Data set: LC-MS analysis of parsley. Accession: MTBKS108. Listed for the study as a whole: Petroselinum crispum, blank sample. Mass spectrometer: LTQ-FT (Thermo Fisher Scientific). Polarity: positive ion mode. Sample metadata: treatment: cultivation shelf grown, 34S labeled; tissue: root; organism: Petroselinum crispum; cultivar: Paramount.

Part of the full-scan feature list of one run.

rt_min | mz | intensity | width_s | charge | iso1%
53.69 | 957.5047 | 6.1e5 | 17 | 1 | 48
53.69 | 1120.0562 | 3.5e5 | 13 | 2 | 159
53.69 | 663.1967 | 2.4e5 | 17 | 1 | 24
53.69 | 439.3563 | 2.2e5 | 13 | 1 | 28
53.81 | 807.2321 | 3.7e5 | 18 | 1 | 41
53.99 | 745.2300 | 2.8e5 | 15 | 1 | 39
54.64 | 536.4151 | 4.7e5 | 20 | - | -
54.72 | 818.2907 | 2.5e5 | 25 | 1 | 38
54.80 | 568.2480 | 2.2e6 | 20 | 1 | 31
54.80 | 566.2525 | 1.8e5 | 20 | - | -
55.05 | 744.2788 | 1.0e6 | 21 | 1 | 36
55.13 | 747.2463 | 4.5e5 | 22 | 1 | 42
55.13 | 716.2841 | 2.4e5 | 22 | - | -
55.47 | 857.2986 | 3.0e5 | 29 | 1 | 51
56.00 | 802.2941 | 4.7e5 | 26 | 1 | 37
56.25 | 479.1540 | 2.1e5 | 22 | - | -
56.53 | 802.2943 | 2.7e6 | 22 | 1 | 40
56.53 | 800.2993 | 4.6e5 | 22 | 1 | 44
56.53 | 974.5302 | 2.4e5 | 16 | 1 | 54
56.61 | 760.2748 | 3.6e5 | 28 | 1 | 39
56.89 | 833.2459 | 2.6e5 | 22 | 1 | 45
56.99 | 744.2788 | 2.3e5 | 28 | 1 | 43
57.17 | 728.2845 | 7.5e5 | 23 | 1 | 38
57.17 | 774.2896 | 3.1e5 | 82 | 1 | 40
57.37 | 377.2792 | 2.1e5 | 22 | - | -
57.62 | 802.2945 | 5.4e6 | 21 | 1 | 38
57.62 | 800.2993 | 9.6e5 | 21 | 1 | 42
57.62 | 568.2487 | 2.3e5 | 21 | 1 | 29
57.99 | 742.2634 | 1.7e6 | 38 | 1 | 39
57.99 | 584.2423 | 1.9e5 | 33 | 1 | 29
58.35 | 568.2483 | 5.9e5 | 22 | 1 | 31
58.35 | 776.3052 | 3.4e5 | 27 | 1 | 36
58.44 | 745.2734 | 1.5e6 | 27 | 1 | 38
58.96 | 468.2583 | 2.5e6 | 18 | 1 | 26
59.11 | 768.3266 | 3.3e6 | 20 | 1 | 39
59.11 | 766.3313 | 2.8e5 | 20 | 1 | 38
59.29 | 438.2479 | 4.3e5 | 21 | 1 | 23
59.29 | 600.2745 | 3.6e5 | 21 | 1 | 33
59.38 | 552.2533 | 8.4e5 | 20 | 1 | 30
59.38 | 584.2429 | 6.6e5 | 49 | 1 | 30
59.79 | 786.3002 | 6.8e5 | 22 | 1 | 38
60.07 | 436.2324 | 2.4e6 | 20 | 1 | 25
60.07 | 802.2944 | 7.0e5 | 20 | 1 | 38
60.15 | 407.2535 | 2.2e5 | 19 | 1 | 25
60.22 | 584.2429 | 6.8e5 | 24 | 1 | 29
60.22 | 639.2853 | 5.6e5 | 19 | 1 | 33
60.22 | 566.2319 | 5.2e5 | 19 | 1 | 30
60.22 | 568.2473 | 3.4e5 | 47 | 1 | 30
60.39 | 570.2638 | 7.2e5 | 21 | 1 | 33
60.57 | 800.2794 | 4.4e5 | 34 | 1 | 36
60.57 | 1034.3278 | 2.1e5 | 23 | 1 | 50
60.67 | 790.3215 | 4.6e5 | 23 | 1 | 40
60.67 | 786.3003 | 3.4e5 | 23 | 1 | 37
60.96 | 802.2938 | 5.4e5 | 30 | 1 | 44
61.34 | 729.2767 | 2.0e5 | 15 | - | -
61.43 | 453.2589 | 2.9e6 | 20 | 1 | 26
61.51 | 640.2687 | 1.6e6 | 24 | 1 | 35
61.51 | 730.2998 | 8.4e5 | 24 | 1 | 38
61.66 | 672.2952 | 4.6e5 | 19 | - | -
61.66 | 786.3005 | 4.5e5 | 19 | 1 | 39
61.74 | 280.2268 | 5.9e5 | 18 | 1 | 19
61.96 | 802.2956 | 2.3e6 | 20 | 1 | 40
61.96 | 800.3013 | 3.9e5 | 15 | - | -
61.96 | 642.2840 | 2.7e5 | 22 | - | -
62.07 | 568.2480 | 1.6e8 | 23 | 1 | 31
62.07 | 566.2534 | 1.2e7 | 23 | 1 | 35
62.07 | 1135.4942 | 8.2e6 | 14 | 1 | 59
62.07 | 1135.9962 | 1.4e6 | 14 | 1 | 28
62.07 | 1134.9975 | 4.8e5 | 14 | - | -
62.07 | 274.1031 | 3.4e5 | 14 | - | -
62.07 | 962.2392 | 2.7e5 | 23 | - | -
62.07 | 517.7178 | 2.6e5 | 18 | - | -
62.07 | 241.1585 | 2.3e5 | 14 | - | -
62.07 | 562.9528 | 2.3e5 | 23 | - | -
62.07 | 614.7413 | 2.2e5 | 23 | - | -
62.07 | 568.0047 | 2.0e5 | 14 | - | -
62.07 | 675.7534 | 2.0e5 | 18 | - | -
62.07 | 421.1958 | 1.9e5 | 14 | - | -
62.07 | 568.4857 | 1.8e5 | 18 | 1 | 25
62.11 | 1133.4967 | 1.3e6 | 14 | 1 | 90
62.11 | 550.2389 | 9.3e5 | 23 | 1 | 26
62.11 | 568.0972 | 5.2e5 | 14 | - | -
62.11 | 421.2694 | 2.4e5 | 18 | - | -
62.11 | 318.1692 | 2.4e5 | 18 | - | -
62.11 | 959.6735 | 2.3e5 | 18 | - | -
62.11 | 519.2129 | 2.2e5 | 23 | - | -
62.11 | 475.2075 | 2.0e5 | 23 | - | -
62.11 | 568.5180 | 2.0e5 | 18 | - | -
62.11 | 750.2037 | 2.0e5 | 23 | - | -
62.11 | 439.2064 | 1.9e5 | 18 | - | -
62.11 | 493.2180 | 1.8e5 | 18 | - | -
62.11 | 568.5489 | 1.8e5 | 18 | - | -
62.11 | 568.4540 | 1.7e5 | 27 | - | -
62.15 | 568.0334 | 1.9e5 | 23 | - | -
62.20 | 786.3033 | 1.5e6 | 19 | 1 | 40
62.20 | 784.3064 | 2.2e5 | 16 | - | -
62.42 | 729.2785 | 1.8e5 | 19 | 1 | 34
62.49 | 262.2162 | 1.3e6 | 24 | 1 | 18
62.58 | 656.3009 | 1.9e5 | 20 | - | -
62.84 | 800.2795 | 3.1e5 | 26 | 1 | 39
62.93 | 600.2741 | 2.2e5 | 21 | 1 | 36
63.02 | 786.3002 | 1.6e6 | 26 | 1 | 41
63.02 | 784.3045 | 2.7e5 | 26 | 1 | 43
63.10 | 511.2267 | 1.1e6 | 21 | 1 | 28
63.19 | 612.2747 | 1.8e5 | 22 | - | -
63.28 | 745.2736 | 4.0e5 | 28 | 1 | 37
63.46 | 729.2787 | 6.2e5 | 22 | 1 | 37
63.64 | 568.2483 | 1.6e6 | 27 | 1 | 31
64.11 | 626.2898 | 5.5e5 | 22 | 1 | 35
64.28 | 786.3003 | 1.0e6 | 20 | 1 | 41
64.44 | 729.2790 | 5.6e5 | 20 | 1 | 38
64.51 | 382.1841 | 3.0e6 | 23 | 1 | 22
64.51 | 316.2842 | 5.4e5 | 18 | 1 | 21
64.51 | 380.1885 | 2.4e5 | 18 | 1 | 22
64.57 | 1338.6871 | 1.8e5 | 13 | 1 | 73
64.67 | 501.1443 | 1.1e6 | 16 | 1 | 20
64.67 | 974.5304 | 5.5e5 | 21 | 1 | 56
64.67 | 957.5041 | 4.3e5 | 16 | 1 | 51
65.00 | 570.2638 | 7.3e5 | 20 | 1 | 31
65.10 | 598.2588 | 6.9e5 | 26 | 1 | 31
65.29 | 729.2789 | 1.9e5 | 28 | 1 | 35
65.38 | 568.2481 | 4.4e5 | 28 | 1 | 26
65.38 | 566.2313 | 2.9e5 | 28 | 1 | 32
65.86 | 672.2952 | 4.0e5 | 27 | 1 | 36
66.04 | 752.3322 | 2.7e6 | 20 | 1 | 40
66.04 | 750.3368 | 2.5e5 | 20 | 1 | 44
66.11 | 667.2369 | 2.1e5 | 25 | 1 | 40
66.36 | 385.3208 | 5.1e5 | 21 | 1 | 26
66.45 | 568.2483 | 3.4e5 | 57 | 1 | 30
66.81 | 538.2374 | 2.6e5 | 21 | 1 | 29
67.07 | 598.2591 | 2.5e5 | 24 | 1 | 32
67.31 | 636.3102 | 3.7e6 | 25 | 1 | 38
67.31 | 634.3133 | 2.8e5 | 19 | 1 | 39
67.64 | 566.2324 | 7.7e5 | 25 | 1 | 32
67.64 | 623.2906 | 5.2e5 | 20 | 1 | 34
67.71 | 217.0493 | 2.3e5 | 30 | 1 | 11
67.88 | 577.2383 | 7.9e5 | 20 | 1 | 31
68.24 | 627.2213 | 9.5e5 | 23 | 1 | 39
68.75 | 552.2532 | 1.7e6 | 19 | 1 | 31
68.98 | 579.2540 | 5.8e5 | 23 | 1 | 30
69.13 | 624.2740 | 1.8e6 | 18 | 1 | 32
69.29 | 554.2689 | 1.0e6 | 20 | 1 | 29
69.38 | 714.3063 | 8.6e5 | 21 | 1 | 39
69.47 | 437.2641 | 1.9e5 | 30 | 1 | 23
69.64 | 656.3010 | 4.8e5 | 24 | 1 | 35
69.72 | 636.3104 | 5.0e6 | 22 | 1 | 36
69.72 | 634.3120 | 3.7e5 | 28 | 1 | 40
70.03 | 320.1842 | 4.3e5 | 20 | 1 | 17
70.03 | 552.0852 | 2.3e5 | 20 | 3 | 74
70.03 | 552.0530 | 2.1e5 | 17 | - | -
70.03 | 519.2113 | 2.1e5 | 24 | - | -
70.03 | 110.4532 | 1.8e5 | 20 | - | -
70.08 | 552.2531 | 1.4e8 | 20 | 1 | 31
70.08 | 550.2581 | 1.1e7 | 20 | 1 | 32
70.08 | 1103.5033 | 8.4e6 | 17 | 1 | 63
70.08 | 1101.5072 | 1.3e6 | 21 | 1 | 86
70.08 | 1104.0040 | 1.1e6 | 14 | 1 | 29
70.08 | 477.2219 | 9.4e5 | 17 | 1 | 31
70.08 | 1379.6404 | 6.9e5 | 14 | - | -
70.08 | 1380.1334 | 5.3e5 | 11 | - | -
70.08 | 405.2008 | 4.7e5 | 17 | - | -
70.08 | 1103.0081 | 3.8e5 | 14 | - | -
70.08 | 517.7183 | 3.4e5 | 20 | - | -
70.08 | 750.2047 | 2.4e5 | 20 | - | -
70.08 | 243.1742 | 2.1e5 | 20 | - | -
70.08 | 612.6470 | 1.8e5 | 20 | - | -
70.12 | 423.2112 | 1.2e6 | 20 | 1 | 24
70.12 | 552.1135 | 4.1e5 | 24 | - | -
70.12 | 562.9521 | 2.4e5 | 24 | - | -
70.12 | 964.8227 | 2.2e5 | 20 | - | -
70.12 | 843.0965 | 2.1e5 | 24 | - | -
70.12 | 967.4113 | 2.1e5 | 20 | - | -
70.12 | 552.4504 | 2.0e5 | 17 | - | -
70.12 | 516.9752 | 2.0e5 | 20 | - | -
70.12 | 551.9667 | 1.9e5 | 20 | - | -
70.12 | 959.6773 | 1.9e5 | 20 | - | -
70.22 | 1115.4688 | 5.7e5 | 18 | - | -
70.22 | 391.2589 | 2.9e5 | 21 | - | -
70.32 | 564.2169 | 8.0e5 | 25 | 1 | 31
70.45 | 650.3271 | 6.0e5 | 18 | 1 | 39
70.91 | 640.3056 | 1.7e5 | 19 | 1 | 34
71.05 | 625.2064 | 1.9e5 | 25 | 1 | 37
71.16 | 389.2427 | 3.9e6 | 19 | 1 | 25
71.16 | 247.0598 | 5.8e5 | 28 | 1 | 15
71.37 | 495.2315 | 1.3e6 | 22 | 1 | 26
71.45 | 217.0492 | 7.5e5 | 28 | 1 | 12
71.45 | 598.2586 | 4.2e5 | 35 | 1 | 32
71.64 | 677.3727 | 4.3e5 | 19 | 1 | 37
71.64 | 694.3992 | 2.0e5 | 19 | 1 | 39
71.86 | 579.2540 | 2.8e5 | 23 | 1 | 28
71.94 | 389.2429 | 2.4e5 | 25 | - | -
72.03 | 390.2273 | 6.7e5 | 20 | 1 | 23
72.35 | 387.1797 | 7.8e5 | 29 | 1 | 25
72.35 | 790.3785 | 5.2e5 | 19 | 1 | 55
72.35 | 811.3074 | 3.9e5 | 25 | 1 | 48
72.35 | 404.2062 | 3.7e5 | 29 | 1 | 26
72.35 | 425.1356 | 3.1e5 | 29 | 1 | 24
72.60 | 407.2535 | 4.6e5 | 24 | 1 | 25
72.84 | 610.2944 | 4.0e5 | 22 | 1 | 36
73.11 | 253.0853 | 1.7e7 | 28 | 1 | 18
